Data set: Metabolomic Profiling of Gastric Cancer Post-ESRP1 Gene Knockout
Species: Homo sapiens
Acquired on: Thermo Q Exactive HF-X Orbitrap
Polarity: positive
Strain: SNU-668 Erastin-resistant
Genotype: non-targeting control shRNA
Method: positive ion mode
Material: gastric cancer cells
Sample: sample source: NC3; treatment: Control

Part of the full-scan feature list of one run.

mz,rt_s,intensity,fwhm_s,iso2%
88.076,251,5.9e6,2,-
572.813,251,1.9e6,4,-
83.086,253,5.3e6,13,-
74.033,253,3.1e6,10,-
201.123,253,8.7e5,4,-
88.076,253,6.1e6,3,-
360.212,253,2.4e6,4,-
94.065,253,1.0e6,12,-
102.092,254,1.3e7,7,-
84.067,254,2.2e6,4,-
993.504,254,7.9e5,7,-
88.112,254,6.9e6,19,-
118.035,254,1.6e6,124,-
114.073,255,8.9e6,7,-
792.410,255,9.7e5,4,-
828.424,255,1.3e6,7,-
950.488,255,8.8e5,7,-
379.248,256,9.9e5,2,-
370.735,256,8.4e5,2,-
83.086,256,5.3e6,3,-
792.243,256,1.6e6,8,-
256.263,256,1.5e6,54,-
710.220,256,1.1e6,24,-
621.568,257,7.9e5,11,-
125.038,258,3.8e6,56,-
827.755,258,9.1e5,5,-
186.112,258,7.9e5,4,-
593.905,258,9.1e5,2,-
84.067,260,1.6e6,5,-
84.087,260,8.0e5,9,-
170.063,261,1.5e6,9,-
204.122,261,1.4e6,3,-
154.576,261,9.7e5,3,-
594.183,261,8.9e5,3,-
84.095,261,2.2e6,12,-
401.260,261,1.1e6,2,-
677.780,261,1.1e6,2,-
621.192,261,1.0e6,4,-
72.028,261,7.9e5,14,-
709.933,262,1.8e6,6,-
